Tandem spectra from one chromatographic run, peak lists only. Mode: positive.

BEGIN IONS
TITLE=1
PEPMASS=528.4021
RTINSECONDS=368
95.0479 794
99.0467 807
105.0649 781
125.0964 692
139.0739 653
157.1002 922
177.1178 679
178.1219 512
183.1179 500
220.2334 589
222.9499 666
251.0344 666
280.1352 589
287.1592 858
297.9133 615
313.0857 730
357.1425 512
377.1882 794
381.2064 525
381.2763 500
407.2655 653
433.1677 525
444.1468 500
498.4897 666
509.3020 487
511.3542 487
526.3192 692
528.4046 999
END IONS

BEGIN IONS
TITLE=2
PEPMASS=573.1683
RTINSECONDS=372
124.0801 313
124.1199 207
151.1086 195
153.0896 382
167.0990 171
171.0980 248
191.1038 179
195.1399 219
213.1663 183
215.1824 179
252.9783 219
257.2233 187
273.1060 240
275.1994 203
283.1577 227
285.0206 219
344.2214 223
349.1443 207
373.1067 244
376.3122 244
376.4549 284
420.2654 179
467.1052 256
521.3502 191
540.6859 187
554.8669 227
556.2397 211
573.1732 999
END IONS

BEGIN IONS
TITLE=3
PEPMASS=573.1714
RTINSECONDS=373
135.0776 173
159.1123 229
168.1104 297
177.1283 160
202.9135 160
230.9454 193
252.0810 169
276.1697 277
278.1820 233
291.2292 177
301.1678 193
366.7711 197
373.2256 213
381.1013 177
433.7924 237
447.3782 189
453.1233 229
506.1168 197
509.2567 205
516.3694 165
536.3907 169
537.2843 201
537.3257 193
553.4020 217
557.3841 173
559.3288 241
571.3295 185
573.1724 999
END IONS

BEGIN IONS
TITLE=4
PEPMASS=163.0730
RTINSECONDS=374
84.9599 298
105.0343 361
106.0431 460
163.0742 999
END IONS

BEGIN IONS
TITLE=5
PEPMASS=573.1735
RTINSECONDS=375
102.1270 525
109.0614 534
109.1008 413
140.0697 353
143.1045 362
229.0824 500
250.1753 396
251.1604 422
252.9341 577
277.2115 482
305.2456 456
329.1901 370
365.1437 663
366.1418 465
367.1750 422
372.1687 431
425.9001 431
445.0982 439
470.2643 465
470.8076 370
505.1829 534
506.2021 491
522.1545 500
537.3224 422
547.3163 379
555.3823 431
571.5485 413
573.1703 999
END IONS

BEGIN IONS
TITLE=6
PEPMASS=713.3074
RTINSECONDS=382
87.0396 424
136.1196 367
241.1185 398
248.1359 329
254.9301 316
318.9984 310
332.0496 360
349.1760 493
350.1910 398
358.2331 373
359.0237 329
361.2646 329
365.1344 322
366.1552 354
367.1432 563
367.2401 322
369.1627 367
369.1914 360
371.1628 999
372.1632 316
389.1815 322
401.2067 341
419.1378 316
434.1534 379
435.3204 341
471.3345 392
507.1378 487
711.2576 360
END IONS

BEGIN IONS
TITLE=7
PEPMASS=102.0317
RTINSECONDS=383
79.0172 999
79.0949 87
88.0215 613
91.9894 460
97.0279 649
END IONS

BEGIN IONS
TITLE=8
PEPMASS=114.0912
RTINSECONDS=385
113.0584 214
114.0711 174
114.0908 999
114.1093 291
END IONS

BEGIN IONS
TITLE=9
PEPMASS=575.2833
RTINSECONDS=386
137.1000 89
171.0800 109
187.0883 91
191.0682 113
200.0835 105
201.1224 89
213.1230 89
221.1135 105
275.1667 85
276.1932 109
290.1992 81
292.2007 101
331.1842 97
365.1287 95
366.9391 95
367.2680 91
371.2509 91
379.2491 107
455.3395 176
523.3774 109
535.1490 89
543.2734 83
547.0516 158
547.3771 85
556.3059 111
557.8354 97
573.2991 132
575.2785 999
END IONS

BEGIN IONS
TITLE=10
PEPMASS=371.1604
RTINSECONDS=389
114.0881 333
148.8664 43
177.9574 43
183.1743 210
191.1230 463
218.9224 326
235.1638 261
257.1882 355
261.2112 210
264.2433 326
268.2655 340
283.2680 348
294.1576 261
310.1728 333
311.3012 297
317.1791 319
337.2092 391
354.2591 239
355.2588 174
357.2587 261
369.2614 246
371.1629 999
END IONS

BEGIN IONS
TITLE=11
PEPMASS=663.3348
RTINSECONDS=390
107.0836 84
123.0790 87
164.1102 98
168.1362 74
184.0740 95
233.1046 90
237.1557 105
265.1133 101
270.1574 102
283.1075 101
293.2276 80
301.1576 113
315.1891 89
332.1253 77
345.2379 80
365.1132 74
375.2140 80
423.3970 78
432.9359 93
463.1609 80
471.3426 77
500.7513 86
505.2320 84
543.3933 92
563.4328 89
584.4475 77
661.3939 77
663.3336 999
END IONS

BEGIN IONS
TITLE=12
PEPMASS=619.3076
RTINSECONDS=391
117.0931 334
132.9835 245
161.0946 184
199.1257 204
224.9133 188
227.1309 216
261.1664 167
271.0928 192
273.1654 184
274.1914 171
275.1964 188
283.2516 216
284.9503 179
331.2276 184
357.1952 167
374.1176 188
378.2160 171
411.3034 163
455.9719 179
477.2871 184
519.3420 228
539.4220 232
546.3357 208
547.3677 188
570.4847 179
617.2734 196
617.4167 167
619.3092 999
END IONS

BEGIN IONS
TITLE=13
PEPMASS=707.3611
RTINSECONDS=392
119.0871 328
163.1118 278
175.1208 322
265.0973 333
273.2015 250
300.8611 350
317.1970 272
325.1917 339
344.2143 266
348.2128 339
373.1262 261
388.8715 328
407.2780 250
419.1742 294
435.2681 250
442.0588 255
443.2089 255
580.3652 289
587.4084 278
588.4097 361
605.4670 361
618.3555 278
628.4910 311
634.4305 272
653.4479 250
679.3674 344
704.3711 266
707.3605 999
END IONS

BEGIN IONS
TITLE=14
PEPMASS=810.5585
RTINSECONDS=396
141.0879 535
207.1320 773
207.9941 464
216.9182 476
227.1219 571
236.1374 666
288.9204 820
292.2379 595
327.2561 761
350.1778 511
370.8945 547
383.0561 606
413.1882 511
414.1950 511
419.2717 559
437.3399 500
444.3101 999
494.8745 583
534.3718 523
563.8470 666
591.3837 500
610.3976 773
644.6760 488
683.3576 535
732.4979 500
796.4402 619
807.4798 595
810.5605 868
END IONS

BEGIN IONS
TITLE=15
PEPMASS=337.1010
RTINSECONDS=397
133.0820 161
186.9686 183
200.9447 241
216.9943 138
232.9924 147
247.0409 161
279.1645 219
289.1266 205
319.2147 161
335.2411 254
335.3357 326
337.1017 999
END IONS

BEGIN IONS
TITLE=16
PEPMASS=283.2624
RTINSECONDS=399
90.9740 647
97.0958 253
99.1120 774
111.0781 732
111.1159 999
157.1201 478
167.1401 816
171.1370 478
188.9417 943
192.0916 844
193.1926 732
194.9511 535
195.1621 352
197.1863 872
209.1769 577
211.8449 267
241.2077 816
247.2158 619
247.2470 577
262.0151 718
264.1852 915
265.2428 676
END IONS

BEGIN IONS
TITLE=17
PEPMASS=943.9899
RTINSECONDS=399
217.1290 247
274.2176 310
286.9638 289
323.2156 237
355.2439 221
386.1632 268
391.1797 221
391.2269 279
440.2422 216
447.2438 273
479.3084 368
580.2690 210
597.2281 242
620.3390 237
668.3188 310
675.1662 221
753.2108 268
809.4918 263
819.4997 252
825.4688 216
829.9985 210
841.1290 221
847.4656 210
856.0463 210
856.9714 210
905.9536 252
927.0228 210
943.9986 999
END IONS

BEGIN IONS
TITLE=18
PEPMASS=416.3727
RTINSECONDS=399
97.0703 301
121.0627 319
145.0779 241
163.0939 331
165.0904 259
203.0977 295
219.1019 247
220.9448 373
227.1248 235
270.1966 283
271.1528 842
277.0063 253
283.2681 265
284.2693 457
285.2724 325
289.2143 301
291.2328 373
297.2807 608
298.2695 241
321.1888 355
343.7126 331
379.7831 379
382.0878 361
383.1598 343
397.2855 241
401.1544 331
406.1989 301
416.3683 999
END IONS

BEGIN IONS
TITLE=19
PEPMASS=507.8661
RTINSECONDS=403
89.0578 529
121.1000 670
133.0843 552
173.1294 717
177.1085 623
210.1154 611
213.2216 740
245.1355 541
250.1753 552
251.1730 517
261.1953 635
263.0588 787
285.0711 658
301.2784 623
303.8823 658
333.1877 752
335.2229 764
373.2260 576
406.2511 670
407.2696 505
427.8470 588
466.0663 541
471.2133 729
475.1960 623
481.8275 999
498.8518 693
499.3423 740
506.2872 658
END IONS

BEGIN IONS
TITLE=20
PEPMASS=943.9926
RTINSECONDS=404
99.0329 292
143.1093 174
152.1123 241
177.1125 199
201.0744 174
233.1411 182
238.9316 207
281.1243 169
293.1834 212
312.1507 322
385.1621 178
385.1990 186
409.2899 288
425.2111 174
501.2230 220
563.4506 220
576.6976 195
601.3697 241
622.0634 368
672.3129 250
721.4565 224
806.9998 182
836.4428 182
885.4403 258
888.5545 220
892.6005 195
942.4178 195
943.9964 999
END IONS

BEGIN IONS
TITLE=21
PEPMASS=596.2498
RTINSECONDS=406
89.0579 344
105.0324 245
139.0599 306
162.0625 386
163.0750 999
174.1541 254
192.7951 297
193.0850 226
198.1172 283
200.1285 207
221.1106 240
226.9543 245
240.1625 245
241.1123 273
280.1520 245
283.1981 344
297.0837 226
299.7244 250
304.1979 203
347.2268 273
382.2398 221
384.1895 292
417.2311 254
436.3597 396
467.7762 236
501.1789 264
593.1113 226
593.4502 250
END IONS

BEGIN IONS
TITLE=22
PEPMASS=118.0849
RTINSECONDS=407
79.4579 189
99.9947 168
118.0859 999
END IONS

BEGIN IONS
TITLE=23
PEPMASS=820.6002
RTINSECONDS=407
89.0710 352
117.0953 347
125.1298 268
133.0889 284
177.1126 289
214.2272 263
221.1519 247
233.1199 231
257.2451 242
282.2554 231
301.2785 247
310.2011 252
311.1997 263
371.0976 258
407.2576 226
437.1946 389
459.2932 384
499.2402 247
513.2802 294
519.3466 252
545.3604 273
586.6750 237
615.3832 237
794.5174 247
799.3380 247
817.3846 373
817.4813 258
820.5912 999
END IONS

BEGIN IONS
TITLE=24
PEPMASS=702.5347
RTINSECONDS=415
89.0595 236
117.0930 164
123.1099 161
133.0832 459
134.0952 185
167.0912 185
175.0891 173
177.1190 218
181.1940 182
184.0740 146
204.0394 188
220.1300 167
221.1517 197
222.1254 188
254.1653 143
265.1715 152
324.3925 149
373.2180 149
385.2730 188
397.2144 197
439.2042 188
513.3339 155
527.2862 143
569.7343 164
674.1334 158
685.5136 334
687.5157 158
702.5356 999
END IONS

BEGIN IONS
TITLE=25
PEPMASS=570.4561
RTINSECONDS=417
89.0634 152
92.0065 124
117.0951 96
133.0916 237
177.1137 198
183.2066 113
195.1165 195
221.1280 126
231.1388 89
239.1988 137
273.1026 89
283.1743 104
292.2274 89
297.0592 141
297.2306 85
309.1862 200
371.2287 111
427.2998 122
440.1711 104
450.5246 85
469.3504 87
479.3604 82
550.1146 89
553.4297 302
554.4374 198
555.4427 163
558.1024 96
570.4549 999
END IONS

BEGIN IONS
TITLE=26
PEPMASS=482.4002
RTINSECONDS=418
97.1036 169
101.0650 192
133.0858 424
174.0253 278
177.1071 432
182.9859 195
184.9921 203
191.1092 252
195.1248 222
223.0952 188
241.1521 252
245.1446 207
271.2628 207
283.1738 214
284.1821 222
285.1951 210
331.2019 214
359.2071 180
423.3437 203
425.1985 210
427.2101 274
431.7784 214
465.3269 315
465.3750 999
466.3860 252
467.4145 169
479.3518 214
482.4070 346
END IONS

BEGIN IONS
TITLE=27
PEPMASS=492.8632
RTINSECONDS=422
97.1008 686
111.0678 545
119.0871 585
121.0585 494
133.0900 686
164.0883 575
175.1129 575
208.1290 726
229.1765 737
232.1134 656
271.2599 525
315.2952 726
321.0360 504
321.7559 494
332.9485 585
355.2742 757
385.2149 494
395.7068 646
410.0507 535
421.2485 626
427.2101 949
448.8138 525
475.3506 757
483.8415 999
484.3476 787
484.8696 494
486.3161 626
492.8629 535
END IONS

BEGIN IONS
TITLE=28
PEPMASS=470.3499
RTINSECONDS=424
89.0577 459
99.0882 392
113.1281 503
124.0800 918
133.0837 947
144.0691 503
161.1145 392
166.0930 570
201.1588 503
210.1152 481
221.1338 422
224.1058 377
243.1442 496
246.1915 577
277.2278 400
298.7404 385
299.0876 392
318.6995 429
327.2342 422
348.1863 377
362.2212 429
402.0625 459
435.2901 377
461.8506 999
462.3300 481
462.8569 496
468.3990 444
470.3530 666
END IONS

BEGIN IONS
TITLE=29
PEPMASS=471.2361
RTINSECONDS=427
93.0737 592
120.9841 346
133.0867 330
139.1068 400
144.0885 484
195.1151 377
213.0099 484
217.0999 377
227.1131 522
232.9713 369
279.2610 453
290.1756 338
314.2548 384
355.1282 338
356.7446 446
359.1065 469
391.3394 561
411.1948 338
413.2128 323
424.1873 476
431.3825 423
453.3203 423
453.3653 361
454.3605 323
456.3373 323
461.8489 377
469.3900 346
471.2388 999
END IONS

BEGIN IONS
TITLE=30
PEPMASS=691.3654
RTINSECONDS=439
87.0415 175
171.0905 202
245.1483 172
265.2530 146
267.1049 152
270.8477 143
279.1948 122
295.6944 199
307.2186 122
313.3148 140
347.2531 190
352.9440 146
365.2620 137
378.1276 181
382.7455 125
390.2256 122
395.3196 152
409.3710 131
445.3254 158
492.8430 128
571.4045 297
571.8536 149
658.5607 125
659.4588 172
675.4050 178
679.4615 143
688.1114 143
691.3700 999
END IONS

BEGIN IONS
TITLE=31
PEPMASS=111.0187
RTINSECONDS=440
88.0030 346
96.7828 379
98.5134 294
99.4886 398
99.5313 379
99.6572 111
100.5111 999
107.0139 385
108.5197 921
109.0159 424
END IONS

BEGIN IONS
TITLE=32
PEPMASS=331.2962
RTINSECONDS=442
85.0425 440
99.1140 424
117.0759 591
149.0634 999
149.0824 296
150.0549 424
153.1634 360
171.1163 488
266.9031 344
268.8357 392
284.2795 464
308.9907 344
313.3002 464
END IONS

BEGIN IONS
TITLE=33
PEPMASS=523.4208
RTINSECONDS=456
89.0577 466
118.0803 500
133.0842 483
140.0696 423
161.1020 432
165.1286 347
170.0775 449
194.8900 406
198.1645 517
223.1338 373
223.1546 339
224.0285 440
241.2354 406
256.2072 483
280.0618 390
309.1897 432
314.6773 593
328.2023 423
381.3847 669
383.3283 517
427.3369 534
458.3602 559
479.3866 449
487.2927 373
498.5026 500
507.3877 644
509.4205 618
521.3538 999
END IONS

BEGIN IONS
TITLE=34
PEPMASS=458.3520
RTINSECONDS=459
99.1120 121
138.1330 90
183.1070 125
202.9476 73
213.9332 45
224.1387 149
229.1606 119
244.8335 76
270.8734 94
274.7511 67
285.8535 69
290.9783 61
313.2403 65
339.3372 90
367.3272 106
381.3110 63
412.7921 49
413.3255 88
419.1698 71
421.2236 78
422.7632 59
440.2296 108
443.3551 53
448.8470 69
455.3011 63
455.9589 80
456.3911 88
458.3478 999
END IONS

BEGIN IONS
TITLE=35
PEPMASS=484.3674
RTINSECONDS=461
85.1000 480
89.0575 457
98.0993 395
102.0678 503
111.0731 511
113.0584 395
113.1324 441
133.0430 658
133.0842 782
134.0837 441
175.1206 643
221.1458 457
221.1783 418
238.2222 457
245.1447 480
254.1368 418
315.7327 511
318.2030 418
357.7586 418
362.2157 999
364.2324 488
370.7375 426
405.3459 488
467.8315 403
476.3247 434
477.3344 449
478.3278 666
478.8278 403
END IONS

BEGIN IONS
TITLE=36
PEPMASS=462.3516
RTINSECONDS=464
103.0713 365
145.0946 516
170.9965 428
177.1112 999
178.0793 341
182.0807 389
199.1310 619
221.1416 698
247.2437 420
252.1630 491
255.1454 428
260.9541 452
265.1519 484
295.0445 349
326.2855 452
340.2051 420
341.2071 404
341.3320 460
348.7207 428
351.1872 412
388.1264 404
405.3697 357
433.3120 412
440.7676 412
441.3730 452
453.8326 444
454.8556 373
456.3024 373
END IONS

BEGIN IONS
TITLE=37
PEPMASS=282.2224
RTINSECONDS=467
109.1029 105
134.0952 116
135.1124 90
170.1035 38
170.1502 132
183.0963 83
187.1996 38
194.0999 103
210.1181 155
211.1712 235
212.1198 65
216.9444 78
240.1561 94
245.2163 34
245.3004 27
265.0745 99
269.3183 103
282.2224 999
END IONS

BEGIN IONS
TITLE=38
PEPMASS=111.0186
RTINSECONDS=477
85.8675 102
88.9995 880
97.0095 880
97.0232 372
100.0084 999
END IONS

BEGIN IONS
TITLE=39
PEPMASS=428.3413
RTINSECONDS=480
97.1055 214
107.0651 177
111.1200 177
114.0881 192
123.1165 237
137.0929 169
153.0915 180
158.1209 207
163.0863 240
172.8655 263
185.1246 173
187.1452 222
198.2037 289
203.1884 177
218.9959 146
221.1162 139
235.0328 143
264.0171 169
285.2589 229
312.2032 161
312.2981 143
313.7753 139
338.8686 154
354.2142 282
363.2770 146
389.2750 161
426.3472 165
428.3435 999
END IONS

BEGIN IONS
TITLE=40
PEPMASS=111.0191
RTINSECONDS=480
87.9991 721
100.0205 677
106.0165 699
109.0201 999
END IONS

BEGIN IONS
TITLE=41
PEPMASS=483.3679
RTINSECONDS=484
89.0607 183
107.9639 114
125.0929 142
138.1307 114
165.0853 125
177.1152 160
179.1129 125
180.1520 127
189.1111 147
223.0746 165
227.1248 114
233.1987 107
239.1468 114
240.1438 119
249.1324 109
320.3273 107
336.9722 173
375.2333 145
391.7659 109
435.3679 119
436.3721 140
443.9205 107
463.4315 130
466.7704 135
480.3842 114
481.3514 170
481.5744 122
483.3718 999
END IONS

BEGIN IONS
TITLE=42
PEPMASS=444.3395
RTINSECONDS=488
95.0451 632
95.0865 520
110.1017 601
137.1370 408
139.1088 693
147.0864 693
156.0925 398
157.0925 612
166.0314 601
166.1185 581
175.1362 693
183.0476 571
189.0863 489
197.1414 754
228.8835 449
259.2323 418
287.2227 785
300.2539 561
306.9075 663
310.1269 377
325.2376 428
408.2965 591
417.7663 510
426.0306 398
428.3480 489
441.3058 652
442.3119 540
442.3477 999
END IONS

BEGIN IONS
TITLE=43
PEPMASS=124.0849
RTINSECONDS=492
124.0373 397
124.0871 999
END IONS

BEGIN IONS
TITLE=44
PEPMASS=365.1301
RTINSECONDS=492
90.9778 199
109.1007 312
141.0217 99
145.1042 223
159.1123 118
161.1272 275
201.8530 241
219.2077 204
252.8516 213
252.8927 223
296.8536 156
319.2711 336
363.2086 223
363.2747 185
365.1322 999
END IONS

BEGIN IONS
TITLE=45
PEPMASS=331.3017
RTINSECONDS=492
99.0605 331
128.9498 292
141.9865 331
145.1042 324
149.0592 564
150.0645 376
177.1203 305
272.0425 422
273.2340 279
276.1432 227
284.8292 357
294.3449 156
313.3034 149
314.3036 311
331.3039 999
END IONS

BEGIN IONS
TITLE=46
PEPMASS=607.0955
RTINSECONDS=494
117.0897 474
127.1455 518
134.0834 407
170.2042 326
177.1067 459
181.0919 488
210.1147 311
221.1364 333
273.2532 363
278.8283 385
299.0457 503
334.3016 385
337.0916 326
350.8541 525
380.2821 555
419.3193 311
434.9680 370
449.7813 466
453.3297 377
537.4583 422
595.9333 363
601.4102 999
601.7314 422
601.7872 385
602.0945 400
604.3062 385
605.1079 326
605.3914 355
END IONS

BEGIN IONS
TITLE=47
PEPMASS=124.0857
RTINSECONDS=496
116.0584 184
124.0859 999
END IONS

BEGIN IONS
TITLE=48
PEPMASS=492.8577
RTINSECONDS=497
115.0710 405
115.1068 429
125.0628 495
143.1043 603
151.0645 371
151.0987 438
155.1006 545
172.1160 545
173.1531 999
184.8833 363
185.1298 553
214.1526 429
215.1472 380
227.0915 396
231.1930 710
232.2098 495
284.8223 363
298.7334 413
299.2352 528
301.2779 512
347.2890 421
349.2589 421
359.0868 429
388.2359 396
391.2971 371
399.3205 421
475.3988 545
482.3810 487
END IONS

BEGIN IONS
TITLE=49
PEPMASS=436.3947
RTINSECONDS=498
133.0827 507
140.0718 250
153.0181 357
161.0943 371
167.0294 243
173.1268 307
195.1202 378
199.1505 435
216.9295 228
244.1774 342
245.1537 492
320.3021 335
361.3656 143
371.1620 78
391.3561 535
403.3428 200
407.3210 193
416.3576 107
419.3706 999
420.3846 471
420.7173 385
421.3455 278
421.3863 300
423.0692 185
423.2001 278
END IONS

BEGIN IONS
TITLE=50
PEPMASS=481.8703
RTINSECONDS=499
80.9498 408
81.0338 459
101.0570 289
115.0754 346
115.1121 666
117.0910 886
133.0820 302
134.0907 314
161.0970 346
173.1526 999
175.1365 509
207.1063 396
208.8953 402
231.1994 364
232.2001 641
233.1775 390
239.1560 377
261.2145 465
269.7132 320
284.2694 358
291.2090 415
332.8648 289
349.2558 383
389.8284 270
414.3204 352
429.7734 333
443.9288 308
463.3903 547
END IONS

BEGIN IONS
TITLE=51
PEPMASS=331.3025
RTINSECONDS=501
97.0978 820
126.9689 874
130.0948 571
149.0566 874
149.0825 839
157.1054 785
162.9139 999
230.1339 410
231.1815 714
251.2678 874
END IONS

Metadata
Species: Homo sapiens
Acquired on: maXis
Sample: material: skin swab, Arm; clinical group: healthy; time: week 9; treatment: personal products resumed; method: C18 positive ESI, maXis Q-TOF
Dataset: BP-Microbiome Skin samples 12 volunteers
